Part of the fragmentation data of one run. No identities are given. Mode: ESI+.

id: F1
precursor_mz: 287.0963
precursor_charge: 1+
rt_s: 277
mz: [91.0556,107.0506,119.0509,121.0666,147.0463,157.0785,167.0365,175.0891,230.0960,287.0956]
I: [0.07,0.06,0.17,0.06,0.55,0.10,0.89,0.20,0.07,1.00]

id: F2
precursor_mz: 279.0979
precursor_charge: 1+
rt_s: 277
mz: [91.0559,108.0460,120.0827,124.0890,149.0257,201.0494,204.0466,219.0602,231.1164,279.0973]
I: [0.05,0.04,0.24,0.06,0.65,0.29,0.07,0.35,0.07,1.00]

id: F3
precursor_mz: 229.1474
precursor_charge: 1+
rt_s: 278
mz: [67.0554,81.0711,91.0556,105.0715,119.0874,123.1188,147.1190,157.1037,165.1299,229.1469]
I: [0.21,0.55,0.26,0.28,0.26,0.24,0.89,0.20,0.38,1.00]

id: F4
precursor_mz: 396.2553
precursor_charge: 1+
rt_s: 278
mz: [83.0616,87.0453,93.0463,95.0618,97.0663,110.0730,112.0887,156.0791,350.2484,396.2550]
I: [0.08,0.13,0.05,0.15,0.04,0.86,0.07,0.16,0.19,1.00]

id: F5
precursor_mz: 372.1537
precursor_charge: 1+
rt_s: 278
mz: [81.0712,95.0869,123.0824,126.0239,151.0777,222.0829,229.1254,234.0829,247.1364,372.1526]
I: [0.03,0.05,0.09,0.12,1.00,0.03,0.04,0.06,0.14,0.12]

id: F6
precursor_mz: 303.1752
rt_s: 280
mz: [79.0556,81.0711,96.0823,120.0827,121.0904,124.0776,138.0937,180.1048,243.1526,303.1746]
I: [0.03,0.03,0.06,0.09,0.06,0.36,0.08,1.00,0.05,0.13]

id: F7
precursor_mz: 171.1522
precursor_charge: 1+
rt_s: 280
mz: [55.0554,72.0455,83.0869,89.0723,89.9413,93.0714,111.0820,125.0981,148.9795,171.1519]
I: [0.28,1.00,0.28,0.88,0.15,0.11,0.20,0.15,0.18,0.95]

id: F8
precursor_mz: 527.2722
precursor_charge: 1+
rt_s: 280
mz: [81.0712,95.0870,123.1186,135.1189,138.0572,191.1825,209.1931,220.0309,227.2036,248.0258]
I: [0.11,0.10,0.15,0.09,0.09,0.11,0.11,1.00,0.10,0.38]

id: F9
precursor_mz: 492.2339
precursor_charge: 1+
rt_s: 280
mz: [81.0712,95.0870,111.0456,123.1186,135.1190,138.0571,145.0628,209.1934,220.0309,248.0258]
I: [0.12,0.06,0.06,0.13,0.06,0.08,0.08,0.06,1.00,0.43]

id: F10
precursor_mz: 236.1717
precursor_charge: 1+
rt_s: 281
mz: [56.0506,86.0978,87.1012,104.0722,105.0746,107.0514,108.0540,133.1066,171.1227,236.1694]
I: [0.40,0.33,0.11,1.00,0.17,0.20,0.25,0.17,0.15,0.44]

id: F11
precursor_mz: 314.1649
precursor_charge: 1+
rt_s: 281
mz: [55.0553,83.0868,95.0505,126.0934,236.1313,250.1469,268.1006,278.1427,296.1530,314.1642]
I: [0.35,0.55,0.07,1.00,0.10,0.05,0.28,0.12,0.16,0.23]

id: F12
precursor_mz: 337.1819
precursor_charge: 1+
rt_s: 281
mz: [55.0553,83.0868,97.0663,124.0777,126.0931,136.0780,164.0731,166.0890,182.0839,291.1755]
I: [0.06,0.10,0.06,0.25,0.07,0.52,1.00,0.06,0.92,0.07]

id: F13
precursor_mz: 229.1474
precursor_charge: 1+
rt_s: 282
mz: [81.0711,91.0556,105.0715,119.0874,123.1187,147.1191,157.1036,165.1299,175.1142,229.1469]
I: [0.37,0.15,0.20,0.18,0.18,0.64,0.15,0.32,0.20,1.00]

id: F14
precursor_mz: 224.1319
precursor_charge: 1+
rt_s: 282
mz: [58.0663,60.0820,73.0660,79.0555,91.0557,93.0713,119.0510,121.0668,165.0572,224.1316]
I: [0.15,0.07,0.14,0.23,0.18,0.73,0.09,0.21,0.33,1.00]

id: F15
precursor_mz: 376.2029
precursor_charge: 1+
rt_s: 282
mz: [105.0715,119.0870,147.0827,161.0985,179.1099,189.0940,207.1046,225.1152,323.1542,341.1641]
I: [0.27,0.42,0.73,1.00,0.28,0.67,0.64,0.81,0.77,0.30]

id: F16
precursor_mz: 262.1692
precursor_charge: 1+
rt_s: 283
mz: [57.0346,99.0820,109.0665,113.0618,121.1033,127.0773,181.1251,185.1199,227.1312,245.1439]
I: [0.26,0.90,0.13,0.34,0.12,1.00,0.12,0.12,0.20,0.31]

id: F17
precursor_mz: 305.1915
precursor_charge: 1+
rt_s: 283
mz: [95.0870,108.0823,120.0826,121.0904,124.0776,138.0934,166.0886,180.1046,245.1692,305.1894]
I: [0.06,0.05,0.11,0.08,0.08,0.11,0.09,1.00,0.06,0.08]

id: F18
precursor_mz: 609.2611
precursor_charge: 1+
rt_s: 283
mz: [86.0976,126.0236,209.1358,299.1450,333.2268,466.2398,476.2517,494.2614,512.2728,591.3252]
I: [0.10,0.31,1.00,0.10,0.11,0.22,0.42,0.37,0.51,0.25]

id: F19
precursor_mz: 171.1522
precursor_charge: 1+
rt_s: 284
mz: [55.0554,72.0456,83.0868,89.0723,89.9412,111.0824,125.0980,130.9682,148.9793,171.1518]
I: [0.30,0.96,0.26,0.91,0.08,0.18,0.09,0.09,0.13,1.00]

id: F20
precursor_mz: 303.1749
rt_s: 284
mz: [67.0554,79.0554,96.0822,107.0868,120.0821,121.0902,124.0776,138.0936,180.1047,303.1744]
I: [0.03,0.04,0.06,0.03,0.09,0.05,0.30,0.08,1.00,0.13]

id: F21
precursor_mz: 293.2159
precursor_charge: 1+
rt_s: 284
mz: [67.0554,79.0556,81.0710,86.0979,93.0714,95.0871,105.0716,120.0826,146.1202,293.2165]
I: [0.12,0.11,0.24,0.26,0.11,0.12,0.11,1.00,0.23,0.40]

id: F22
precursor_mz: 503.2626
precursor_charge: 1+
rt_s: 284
mz: [107.0508,138.0935,154.0886,212.1102,254.1213,260.1317,272.1320,366.1751,397.2163,503.2616]
I: [0.20,0.24,0.04,0.04,0.07,0.06,1.00,0.22,0.03,0.12]

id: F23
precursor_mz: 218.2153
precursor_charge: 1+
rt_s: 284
mz: [57.0710,70.0662,71.0865,88.0771,102.0930,106.0877,137.0982,200.2041,201.1157,218.2147]
I: [0.09,0.12,0.04,0.17,0.04,0.07,0.04,0.07,0.05,1.00]

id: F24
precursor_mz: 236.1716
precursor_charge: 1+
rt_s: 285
mz: [56.0505,57.0346,86.0978,87.1011,104.0722,105.0747,133.1063,135.0863,171.1225,236.1687]
I: [0.36,0.08,0.37,0.19,1.00,0.20,0.16,0.07,0.17,0.32]

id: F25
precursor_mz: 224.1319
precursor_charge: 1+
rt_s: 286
mz: [58.0662,60.0819,79.0555,91.0556,93.0713,113.9655,119.0509,121.0667,165.0573,224.1314]
I: [0.15,0.09,0.21,0.18,0.69,0.05,0.08,0.20,0.39,1.00]

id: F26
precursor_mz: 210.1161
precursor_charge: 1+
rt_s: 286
mz: [95.0869,96.0823,110.0618,123.0826,124.0777,164.1094,165.0936,167.0967,192.1045,210.1155]
I: [0.09,0.09,0.07,0.07,1.00,0.20,0.10,0.07,0.10,0.35]

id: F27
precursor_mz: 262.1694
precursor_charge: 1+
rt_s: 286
mz: [57.0346,67.0554,81.0711,99.0820,109.0664,109.1030,113.0615,127.0773,185.1197,227.1328]
I: [0.37,0.08,0.12,0.88,0.10,0.18,0.42,1.00,0.11,0.09]

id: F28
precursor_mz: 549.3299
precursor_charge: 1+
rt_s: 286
mz: [93.0711,95.0872,119.0871,126.0241,157.1034,335.2421,353.2530,460.2563,478.2689,496.2809]
I: [0.13,0.12,0.14,1.00,0.14,0.23,0.24,0.17,0.56,0.80]

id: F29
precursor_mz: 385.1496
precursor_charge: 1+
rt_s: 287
mz: [96.0825,107.0508,120.0826,121.0903,124.0776,138.0939,162.0938,164.0730,180.1047,303.1748]
I: [0.03,0.07,0.08,0.03,0.34,0.07,0.04,0.05,1.00,0.43]

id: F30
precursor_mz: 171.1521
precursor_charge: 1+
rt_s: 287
mz: [55.0553,72.0455,83.0868,89.0723,89.9411,111.0822,125.0981,130.9683,148.9793,171.1518]
I: [0.25,1.00,0.31,0.80,0.09,0.15,0.12,0.09,0.18,0.96]

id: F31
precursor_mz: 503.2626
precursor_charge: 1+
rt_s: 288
mz: [107.0508,138.0935,154.0886,200.1099,212.1099,254.1213,260.1317,272.1320,366.1751,503.2615]
I: [0.33,0.37,0.09,0.04,0.05,0.07,0.09,1.00,0.33,0.13]

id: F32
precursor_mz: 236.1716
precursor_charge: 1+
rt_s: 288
mz: [56.0507,86.0979,87.1012,104.0722,105.0745,107.0537,133.1065,135.0860,171.1224,236.1697]
I: [0.35,0.38,0.13,1.00,0.25,0.09,0.18,0.08,0.21,0.52]

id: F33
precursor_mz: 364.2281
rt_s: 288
mz: [69.0710,81.0711,109.1029,134.0620,148.0779,166.0888,194.0841,273.1625,301.1593,319.1700]
I: [0.08,0.09,0.09,0.08,1.00,0.81,0.39,0.18,0.42,0.59]

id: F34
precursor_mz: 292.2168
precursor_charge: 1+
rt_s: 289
mz: [67.0553,69.0710,71.0502,87.0454,95.0870,99.0456,115.0406,117.0564,221.1572,239.1674]
I: [0.22,0.22,0.61,0.37,0.22,1.00,0.20,0.54,0.37,0.35]

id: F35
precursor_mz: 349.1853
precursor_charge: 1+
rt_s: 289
mz: [67.0553,71.0503,72.0456,72.0818,81.0710,132.0499,142.0884,219.1197,277.2210,331.1737]
I: [0.11,0.20,0.10,0.16,0.11,0.18,0.77,1.00,0.17,0.40]

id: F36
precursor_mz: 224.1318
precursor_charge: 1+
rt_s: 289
mz: [58.0663,60.0819,79.0554,91.0556,93.0713,95.0506,119.0510,121.0666,165.0572,224.1315]
I: [0.15,0.09,0.23,0.20,0.65,0.05,0.08,0.23,0.40,1.00]

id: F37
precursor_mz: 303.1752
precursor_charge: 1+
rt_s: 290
mz: [81.0711,96.0824,120.0828,121.0903,124.0777,137.0616,138.0935,162.0938,180.1047,303.1750]
I: [0.03,0.04,0.08,0.06,0.33,0.04,0.07,0.03,1.00,0.11]

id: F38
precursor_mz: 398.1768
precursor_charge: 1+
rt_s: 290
mz: [70.0663,81.0710,130.0670,158.0625,182.1136,209.1104,227.1212,255.1163,283.1123,398.1783]
I: [0.43,0.04,0.46,0.12,0.04,0.11,1.00,0.96,0.29,0.20]

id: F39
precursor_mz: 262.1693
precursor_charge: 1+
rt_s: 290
mz: [83.0505,99.0823,111.0459,111.0823,127.0772,163.1143,181.1251,191.1094,209.1201,227.1313]
I: [0.15,0.21,0.40,0.14,0.25,0.27,0.37,0.36,0.25,1.00]

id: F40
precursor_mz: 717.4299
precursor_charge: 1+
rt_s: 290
mz: [70.0662,72.0819,86.0977,120.0826,185.1676,213.1628,229.1581,277.1219,360.2344,489.2785]
I: [1.00,0.41,0.77,0.71,0.34,0.23,0.79,0.17,0.09,0.24]

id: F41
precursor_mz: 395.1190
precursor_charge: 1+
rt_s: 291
mz: [79.0552,107.0508,121.0304,185.0621,215.0741,227.0736,243.0687,255.0695,349.1119,377.1069]
I: [0.10,1.00,0.12,0.08,0.10,0.11,0.07,0.38,0.71,0.09]

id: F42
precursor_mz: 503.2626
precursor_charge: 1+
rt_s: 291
mz: [94.0666,107.0508,138.0935,154.0886,200.1099,254.1212,260.1317,272.1320,366.1753,503.2617]
I: [0.05,0.36,0.43,0.12,0.05,0.08,0.10,1.00,0.36,0.12]

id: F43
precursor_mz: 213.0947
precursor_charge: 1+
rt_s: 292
mz: [91.0556,107.0508,119.0510,137.0618,152.0644,157.0671,167.0883,185.0986,195.0835,213.0943]
I: [0.56,0.19,1.00,0.11,0.06,0.06,0.09,0.10,0.08,0.60]

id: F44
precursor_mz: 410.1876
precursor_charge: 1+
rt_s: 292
mz: [79.0555,91.0556,95.0506,95.0871,107.0508,119.0510,137.0615,189.1145,195.0843,213.0942]
I: [0.04,0.06,0.02,0.01,1.00,0.19,0.02,0.01,0.01,0.55]

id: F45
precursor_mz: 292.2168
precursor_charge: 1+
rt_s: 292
mz: [69.0709,71.0502,87.0454,95.0871,99.0456,115.0407,117.0565,123.0824,221.1571,239.1677]
I: [0.21,0.52,0.37,0.16,1.00,0.17,0.52,0.22,0.35,0.37]

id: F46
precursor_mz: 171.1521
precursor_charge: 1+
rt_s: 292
mz: [55.0553,72.0455,83.0869,89.0723,89.9411,111.0821,125.0980,130.9683,148.9792,171.1519]
I: [0.27,0.90,0.35,0.92,0.09,0.18,0.12,0.08,0.13,1.00]

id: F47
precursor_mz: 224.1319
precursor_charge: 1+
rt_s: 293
mz: [58.0663,60.0820,79.0555,91.0556,93.0714,113.9654,119.0512,121.0668,165.0573,224.1315]
I: [0.16,0.11,0.27,0.23,0.74,0.06,0.09,0.25,0.45,1.00]

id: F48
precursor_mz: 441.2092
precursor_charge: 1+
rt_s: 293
mz: [72.0821,81.0710,89.0399,117.0354,145.0308,149.0621,177.0573,248.1317,265.1585,441.2075]
I: [0.04,0.02,0.04,0.25,0.53,0.08,1.00,0.03,0.33,0.05]

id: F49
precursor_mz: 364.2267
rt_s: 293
mz: [70.0662,124.0776,134.0622,148.0779,166.0890,194.0841,273.1647,301.1586,319.1707,336.1972]
I: [0.14,0.11,0.12,1.00,0.78,0.44,0.13,0.48,0.55,0.14]

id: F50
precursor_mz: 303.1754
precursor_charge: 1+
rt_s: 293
mz: [79.0553,96.0822,97.0664,120.0823,121.0902,124.0778,138.0935,162.0941,180.1046,303.1758]
I: [0.03,0.04,0.03,0.07,0.06,0.31,0.10,0.03,1.00,0.10]

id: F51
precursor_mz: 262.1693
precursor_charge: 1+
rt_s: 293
mz: [83.0506,99.0818,111.0456,127.0772,153.1299,163.1139,181.1254,191.1093,209.1204,227.1313]
I: [0.13,0.22,0.40,0.18,0.15,0.31,0.38,0.27,0.28,1.00]

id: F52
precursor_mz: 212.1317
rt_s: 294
mz: [55.0554,83.0868,124.1141,126.0933,138.1298,139.0770,152.1090,166.1251,194.1199,212.1315]
I: [0.62,1.00,0.12,0.96,0.17,0.07,0.12,0.08,0.27,0.66]

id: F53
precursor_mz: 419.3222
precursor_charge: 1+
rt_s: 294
mz: [55.0553,57.0710,71.0866,77.8930,85.1025,127.1502,149.0256,167.0374,193.1046,262.7317]
I: [0.05,0.49,1.00,0.04,0.47,0.10,0.96,0.08,0.06,0.06]

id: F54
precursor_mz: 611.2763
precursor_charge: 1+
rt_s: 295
mz: [126.0239,208.0668,227.1464,317.2307,335.2415,460.2584,478.2691,496.2799,514.2911,531.3174]
I: [0.89,0.23,0.17,0.19,0.51,0.40,1.00,0.26,0.66,0.22]

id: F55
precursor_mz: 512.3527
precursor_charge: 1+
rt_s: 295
mz: [55.9962,69.8994,70.0663,86.0978,143.1202,201.1193,229.1582,331.1125,342.2456,429.4262]
I: [0.03,0.04,1.00,0.55,0.16,0.04,1.00,0.04,0.04,0.04]

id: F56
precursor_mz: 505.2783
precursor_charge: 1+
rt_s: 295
mz: [107.0508,108.0824,150.0937,168.1045,214.1261,274.1479,275.1795,293.1903,399.2334,505.2775]
I: [0.67,0.57,0.25,1.00,0.23,0.41,0.22,0.24,0.79,0.51]

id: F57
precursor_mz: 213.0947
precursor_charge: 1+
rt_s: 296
mz: [55.0553,88.0770,91.0557,107.0507,119.0510,137.0619,167.0878,185.0989,195.0837,213.0943]
I: [0.07,0.11,0.57,0.18,1.00,0.09,0.08,0.09,0.07,0.53]

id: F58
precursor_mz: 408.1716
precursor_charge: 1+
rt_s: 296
mz: [69.0347,79.0555,95.0506,97.0663,105.0352,107.0508,127.0409,231.0685,249.0794,267.0903]
I: [0.09,0.02,0.03,0.02,1.00,0.33,0.08,0.04,0.04,0.30]

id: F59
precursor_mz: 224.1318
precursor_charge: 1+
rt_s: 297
mz: [58.0663,60.0818,79.0554,91.0557,93.0714,113.9653,119.0511,121.0668,165.0572,224.1315]
I: [0.13,0.07,0.20,0.15,0.63,0.05,0.08,0.26,0.34,1.00]

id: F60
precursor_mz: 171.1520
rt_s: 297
mz: [55.0553,72.0455,83.0866,89.0723,89.9412,111.0822,125.0981,130.9686,148.9795,171.1518]
I: [0.21,1.00,0.30,0.91,0.09,0.11,0.12,0.11,0.12,0.91]

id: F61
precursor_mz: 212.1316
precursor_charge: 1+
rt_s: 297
mz: [55.0554,83.0867,93.0715,98.0617,124.1138,126.0933,138.1299,166.1254,194.1203,212.1314]
I: [0.75,1.00,0.07,0.07,0.13,0.98,0.18,0.08,0.42,0.65]

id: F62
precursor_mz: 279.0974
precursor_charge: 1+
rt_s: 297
mz: [92.0507,108.0462,124.0891,149.0258,156.0139,173.0542,201.0494,204.0467,219.0601,279.0973]
I: [0.04,0.04,0.04,0.52,0.03,0.06,0.28,0.05,0.36,1.00]

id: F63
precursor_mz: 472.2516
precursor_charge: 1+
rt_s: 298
mz: [108.0461,120.0828,121.0904,124.0777,138.0936,168.0680,180.1047,303.1749,347.1652,472.2507]
I: [0.06,0.04,0.02,0.11,0.06,0.07,1.00,0.24,0.25,0.09]

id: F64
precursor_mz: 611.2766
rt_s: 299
mz: [126.0239,208.0673,227.1463,317.2308,335.2414,460.2576,478.2696,496.2800,514.2910,531.3173]
I: [0.79,0.22,0.17,0.19,0.58,0.40,1.00,0.29,0.59,0.18]

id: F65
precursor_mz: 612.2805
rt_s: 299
mz: [126.0239,208.0666,209.1350,337.2570,462.2738,478.2697,479.2733,480.2849,498.2953,515.2950]
I: [1.00,0.19,0.22,0.20,0.74,0.19,0.32,0.41,0.33,0.23]

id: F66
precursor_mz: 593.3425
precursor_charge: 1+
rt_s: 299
mz: [136.0777,164.0729,211.1260,225.1416,271.1485,285.1637,343.1700,344.1772,468.2548,593.3412]
I: [0.15,0.16,0.15,0.13,0.09,0.38,0.56,1.00,0.13,0.96]

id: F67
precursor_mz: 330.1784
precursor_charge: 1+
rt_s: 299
mz: [81.0710,93.0713,95.0870,107.0872,109.1028,121.1031,126.0241,149.1348,187.1512,205.1618]
I: [0.30,0.39,0.47,1.00,0.31,0.47,0.22,0.77,0.24,0.83]

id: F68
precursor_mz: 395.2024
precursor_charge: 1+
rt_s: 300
mz: [120.0827,124.0777,198.0944,212.1102,226.1259,254.1213,270.1163,271.1241,272.1320,395.2022]
I: [0.14,0.21,0.16,0.32,0.38,0.09,0.06,1.00,0.56,0.96]

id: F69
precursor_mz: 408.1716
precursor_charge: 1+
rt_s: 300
mz: [69.0347,95.0506,97.0661,99.0457,105.0351,107.0507,113.0616,127.0408,249.0782,267.0901]
I: [0.10,0.04,0.04,0.03,1.00,0.36,0.03,0.08,0.03,0.29]

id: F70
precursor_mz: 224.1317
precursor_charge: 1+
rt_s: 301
mz: [58.0663,60.0820,79.0554,91.0556,93.0713,95.0506,119.0512,121.0667,165.0572,224.1315]
I: [0.13,0.08,0.22,0.19,0.71,0.07,0.07,0.25,0.39,1.00]

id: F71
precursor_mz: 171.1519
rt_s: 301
mz: [55.0553,72.0455,83.0869,89.0723,107.0874,111.0822,125.0983,130.9683,148.9793,171.1517]
I: [0.23,1.00,0.27,0.85,0.06,0.15,0.08,0.06,0.10,0.92]

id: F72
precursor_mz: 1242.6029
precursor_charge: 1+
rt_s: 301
mz: [126.0240,133.1031,157.1037,199.1515,209.1355,213.1672,227.1468,319.2472,337.2574,462.2738]
I: [1.00,0.15,0.14,0.18,0.35,0.14,0.16,0.22,0.56,0.65]

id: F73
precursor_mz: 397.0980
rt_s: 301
mz: [97.0300,113.0251,125.0254,147.0464,153.0206,165.0208,272.1293,273.0797,277.0385,397.0975]
I: [0.12,0.29,0.24,0.11,0.50,0.32,0.10,0.11,1.00,0.32]

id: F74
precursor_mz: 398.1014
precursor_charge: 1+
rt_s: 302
mz: [97.0299,113.0250,125.0253,147.0461,153.0207,165.0205,166.0240,277.0384,278.0419,398.1004]
I: [0.20,0.42,0.46,0.19,0.74,0.46,0.17,1.00,0.62,0.26]

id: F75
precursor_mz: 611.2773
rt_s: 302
mz: [126.0240,197.1361,208.0669,227.1469,317.2317,335.2421,460.2599,478.2690,496.2764,514.2908]
I: [0.82,0.15,0.27,0.16,0.17,0.63,0.44,1.00,0.33,0.56]

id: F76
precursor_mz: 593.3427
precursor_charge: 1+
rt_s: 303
mz: [136.0781,164.0730,211.1260,225.1422,271.1482,285.1641,343.1701,344.1778,468.2536,593.3421]
I: [0.14,0.11,0.14,0.09,0.10,0.40,0.54,1.00,0.14,0.94]

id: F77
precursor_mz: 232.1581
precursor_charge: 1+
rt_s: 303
mz: [55.0553,57.0346,69.0709,79.0555,95.0870,97.0664,99.0456,101.0613,123.0823,137.0984]
I: [0.08,0.07,0.08,0.07,0.16,1.00,0.26,0.09,0.14,0.11]

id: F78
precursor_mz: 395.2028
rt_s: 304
mz: [120.0827,124.0777,198.0949,212.1102,226.1261,254.1214,270.1165,271.1243,272.1324,395.2024]
I: [0.13,0.21,0.19,0.37,0.42,0.10,0.08,1.00,0.58,0.86]

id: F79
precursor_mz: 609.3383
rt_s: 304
mz: [83.0868,241.1372,285.1278,299.1436,300.1514,341.1549,359.1647,466.2428,484.2519,609.3383]
I: [0.10,0.11,0.17,0.29,0.09,0.12,0.38,0.13,1.00,0.29]

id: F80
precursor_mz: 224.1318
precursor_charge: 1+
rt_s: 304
mz: [58.0662,60.0819,79.0555,91.0557,93.0714,113.9656,119.0511,121.0668,165.0572,224.1316]
I: [0.15,0.07,0.22,0.17,0.66,0.04,0.10,0.24,0.42,1.00]

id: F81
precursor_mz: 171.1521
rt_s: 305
mz: [55.0555,72.0455,83.0869,89.0723,89.9413,107.0872,111.0822,130.9684,148.9794,171.1519]
I: [0.24,0.95,0.33,0.91,0.06,0.06,0.11,0.07,0.07,1.00]

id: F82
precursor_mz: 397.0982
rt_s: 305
mz: [97.0301,113.0251,125.0252,147.0464,153.0206,165.0208,272.1308,273.0794,277.0386,397.0977]
I: [0.13,0.33,0.23,0.10,0.57,0.41,0.30,0.08,1.00,0.29]

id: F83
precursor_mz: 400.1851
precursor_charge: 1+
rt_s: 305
mz: [69.0710,81.0711,126.0240,137.0620,163.0779,177.0938,257.1572,264.1305,275.1676,400.1841]
I: [0.11,0.07,1.00,0.48,0.15,0.54,0.08,0.08,0.23,0.08]

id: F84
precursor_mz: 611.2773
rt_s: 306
mz: [126.0241,208.0675,317.2312,335.2423,460.2576,478.2697,485.2527,496.2778,514.2906,531.3180]
I: [1.00,0.23,0.20,0.48,0.39,0.72,0.19,0.28,0.76,0.25]

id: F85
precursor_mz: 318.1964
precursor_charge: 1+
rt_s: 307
mz: [95.0871,97.0664,99.0456,101.0614,107.0873,115.0773,121.1033,157.0883,237.1525,318.1955]
I: [0.19,0.66,1.00,0.28,0.29,0.29,0.17,0.52,0.19,0.21]

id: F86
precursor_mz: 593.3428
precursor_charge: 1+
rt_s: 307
mz: [136.0780,164.0728,211.1262,225.1426,270.1405,285.1639,343.1699,344.1782,468.2567,593.3417]
I: [0.12,0.14,0.11,0.14,0.11,0.37,0.45,1.00,0.15,0.93]

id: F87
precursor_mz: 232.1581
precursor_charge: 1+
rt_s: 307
mz: [57.0346,79.0556,95.0873,97.0664,99.0457,101.0613,109.1029,123.0825,137.0984,174.1301]
I: [0.09,0.10,0.19,1.00,0.31,0.10,0.08,0.14,0.10,0.07]

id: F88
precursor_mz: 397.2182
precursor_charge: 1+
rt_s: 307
mz: [55.0554,83.0868,113.0251,126.0934,153.0208,198.0940,212.1105,272.1322,277.0387,397.2178]
I: [0.08,0.12,0.04,0.09,0.06,0.04,0.07,1.00,0.10,0.13]

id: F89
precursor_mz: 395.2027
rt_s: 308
mz: [107.0507,120.0827,124.0778,198.0945,212.1101,226.1261,254.1213,271.1241,272.1321,395.2019]
I: [0.06,0.13,0.23,0.16,0.33,0.33,0.07,1.00,0.55,0.89]

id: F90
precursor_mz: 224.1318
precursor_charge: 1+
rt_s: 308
mz: [58.0663,60.0820,79.0554,91.0557,93.0714,113.9655,119.0510,121.0668,165.0572,224.1316]
I: [0.13,0.09,0.22,0.18,0.67,0.06,0.07,0.21,0.42,1.00]

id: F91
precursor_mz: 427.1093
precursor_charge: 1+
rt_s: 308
mz: [97.0301,107.0508,113.0250,125.0253,167.0366,179.0368,285.0796,291.0544,409.0983,427.1082]
I: [0.27,0.47,0.18,0.57,0.94,0.46,0.41,1.00,0.19,0.28]

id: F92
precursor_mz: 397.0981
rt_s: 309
mz: [55.0553,83.0868,113.0249,125.0253,153.0207,165.0208,272.1319,273.0798,277.0386,397.0971]
I: [0.11,0.12,0.13,0.19,0.25,0.23,1.00,0.13,0.37,0.30]

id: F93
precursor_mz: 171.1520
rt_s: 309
mz: [55.0554,72.0455,83.0868,89.0723,89.9412,111.0823,125.0981,130.9687,148.9792,171.1519]
I: [0.24,0.93,0.30,0.86,0.08,0.17,0.10,0.08,0.13,1.00]

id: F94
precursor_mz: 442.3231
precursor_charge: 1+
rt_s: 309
mz: [70.0663,81.0710,95.0871,105.0715,145.1034,273.1344,335.2425,353.2526,371.2631,389.2735]
I: [0.12,0.13,0.14,0.12,0.13,0.18,0.18,0.74,1.00,0.34]

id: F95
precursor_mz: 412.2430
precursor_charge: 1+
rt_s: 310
mz: [67.0554,71.0867,81.0711,93.0715,95.0871,151.1141,161.1351,277.2201,279.2361,295.2312]
I: [0.72,0.20,0.80,0.35,0.59,0.22,0.22,0.64,1.00,0.31]

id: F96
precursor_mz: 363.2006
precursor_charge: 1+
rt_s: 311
mz: [57.0710,72.0456,85.0662,86.0979,102.0387,132.0499,149.0769,156.1044,233.1354,345.1894]
I: [0.71,0.17,0.27,0.16,0.13,0.17,0.29,0.98,1.00,0.51]

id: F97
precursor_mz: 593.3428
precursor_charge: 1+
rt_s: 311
mz: [136.0781,164.0735,211.1264,225.1422,271.1485,285.1642,343.1703,344.1779,468.2562,593.3425]
I: [0.13,0.12,0.15,0.13,0.11,0.36,0.52,1.00,0.13,0.88]

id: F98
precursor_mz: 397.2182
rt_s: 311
mz: [55.0553,83.0868,125.0254,126.0933,153.0207,165.0208,212.1102,272.1321,277.0388,397.2180]
I: [0.11,0.12,0.08,0.09,0.11,0.11,0.08,1.00,0.15,0.12]

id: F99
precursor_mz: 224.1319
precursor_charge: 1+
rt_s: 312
mz: [58.0662,60.0819,79.0555,91.0557,93.0714,119.0511,121.0669,124.0778,165.0573,224.1315]
I: [0.14,0.07,0.23,0.16,0.63,0.09,0.21,0.07,0.36,1.00]

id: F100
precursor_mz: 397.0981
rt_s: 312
mz: [55.0554,83.0868,113.0252,125.0253,126.0933,153.0206,165.0210,272.1321,277.0384,397.0978]
I: [0.11,0.12,0.07,0.10,0.09,0.13,0.13,1.00,0.18,0.18]

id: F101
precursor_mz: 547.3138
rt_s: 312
mz: [81.0712,93.0712,95.0870,105.0714,107.0509,119.0872,126.0239,387.2585,494.2641,512.2756]
I: [0.10,0.11,0.19,0.14,0.93,0.09,0.52,0.36,0.11,1.00]

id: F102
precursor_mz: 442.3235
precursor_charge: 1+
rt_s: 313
mz: [81.0713,93.0713,95.0870,133.1033,157.1034,159.1191,335.2426,353.2524,371.2635,389.2741]
I: [0.18,0.15,0.23,0.12,0.19,0.12,0.21,0.81,1.00,0.41]

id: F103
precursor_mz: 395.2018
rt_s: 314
mz: [81.0710,105.0720,107.0510,124.0775,198.0943,212.1106,226.1256,271.1239,272.1321,395.2028]
I: [0.15,0.12,0.11,0.20,0.16,0.35,0.44,0.95,0.78,1.00]

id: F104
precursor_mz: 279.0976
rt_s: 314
mz: [57.0709,108.0456,124.0888,149.0257,156.0137,173.0536,201.0493,204.0475,219.0607,279.0975]
I: [0.03,0.04,0.08,0.56,0.04,0.03,0.31,0.08,0.36,1.00]

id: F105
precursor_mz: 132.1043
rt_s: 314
mz: [69.0711,86.0977,88.0056,89.0034,97.0110,98.0087,115.9659,116.9735,117.9613,132.1041]
I: [0.07,1.00,0.16,0.10,0.08,0.05,0.03,0.02,0.02,0.04]

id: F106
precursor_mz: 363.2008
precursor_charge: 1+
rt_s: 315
mz: [57.0710,72.0455,85.0661,86.0978,132.0499,149.0766,156.1044,233.1352,238.1109,345.1889]
I: [0.54,0.14,0.27,0.13,0.14,0.35,0.87,1.00,0.14,0.47]

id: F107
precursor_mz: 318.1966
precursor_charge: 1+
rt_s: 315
mz: [69.0711,95.0870,97.0663,99.0456,101.0612,113.0612,115.0772,123.0823,137.0979,301.1680]
I: [0.18,0.19,1.00,0.55,0.47,0.20,0.36,0.22,0.23,0.19]

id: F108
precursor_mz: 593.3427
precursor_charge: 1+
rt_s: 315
mz: [136.0777,164.0732,225.1421,271.1474,285.1641,343.1700,344.1780,468.2567,469.2629,593.3422]
I: [0.12,0.09,0.12,0.11,0.30,0.52,1.00,0.12,0.10,0.74]

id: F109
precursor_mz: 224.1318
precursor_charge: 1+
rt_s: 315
mz: [58.0663,60.0819,79.0554,91.0556,93.0713,113.9656,119.0511,121.0667,165.0573,224.1315]
I: [0.15,0.09,0.19,0.17,0.67,0.06,0.10,0.22,0.37,1.00]

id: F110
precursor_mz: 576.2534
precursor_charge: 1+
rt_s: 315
mz: [69.0347,105.0351,107.0508,123.0128,127.0410,137.0619,231.0687,234.7677,267.0904,324.2030]
I: [0.09,1.00,0.54,0.06,0.08,0.23,0.08,0.05,0.50,0.06]

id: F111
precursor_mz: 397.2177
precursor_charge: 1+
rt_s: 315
mz: [55.0554,107.0510,113.0250,125.0255,153.0206,165.0208,272.1320,273.0788,277.0383,397.2170]
I: [0.11,0.20,0.12,0.11,0.20,0.21,1.00,0.11,0.25,0.19]

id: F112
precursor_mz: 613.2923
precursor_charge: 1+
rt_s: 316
mz: [126.0239,157.1038,209.1356,227.1464,319.2465,337.2573,462.2740,480.2845,498.2958,516.3063]
I: [0.69,0.15,0.25,0.16,0.24,0.33,1.00,0.60,0.43,0.18]

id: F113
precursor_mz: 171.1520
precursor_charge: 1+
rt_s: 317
mz: [55.0553,72.0455,83.0867,89.0723,89.9415,109.1027,111.0824,125.0979,148.9789,171.1517]
I: [0.25,1.00,0.27,0.81,0.06,0.09,0.12,0.07,0.13,0.92]

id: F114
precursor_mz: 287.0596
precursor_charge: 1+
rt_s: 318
mz: [65.0396,67.0553,81.0713,95.0872,147.0468,153.0211,167.0365,195.0316,245.0487,287.0598]
I: [0.06,0.03,0.03,0.04,0.06,0.03,0.12,0.09,0.05,1.00]

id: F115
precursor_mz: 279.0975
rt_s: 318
mz: [92.0506,105.0714,108.0460,124.0888,149.0257,173.0540,201.0492,204.0470,219.0603,279.0974]
I: [0.05,0.04,0.07,0.05,0.54,0.05,0.27,0.06,0.40,1.00]

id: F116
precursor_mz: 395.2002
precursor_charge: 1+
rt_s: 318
mz: [79.0554,105.0717,107.0508,165.0210,226.1261,255.0686,259.0651,271.1244,272.1322,395.2012]
I: [0.13,0.14,1.00,0.29,0.17,0.18,0.13,0.33,0.28,0.43]

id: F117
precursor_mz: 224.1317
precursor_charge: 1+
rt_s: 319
mz: [58.0662,60.0818,79.0554,91.0556,93.0713,113.9655,119.0510,121.0667,165.0572,224.1315]
I: [0.14,0.06,0.21,0.21,0.63,0.06,0.10,0.22,0.37,1.00]

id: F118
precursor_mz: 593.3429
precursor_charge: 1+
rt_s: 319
mz: [136.0776,164.0734,211.1263,212.1344,225.1420,285.1635,343.1702,344.1777,468.2541,593.3415]
I: [0.12,0.17,0.12,0.09,0.12,0.37,0.57,1.00,0.14,0.91]

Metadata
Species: Mus musculus
Instrument: Q Exactive
Data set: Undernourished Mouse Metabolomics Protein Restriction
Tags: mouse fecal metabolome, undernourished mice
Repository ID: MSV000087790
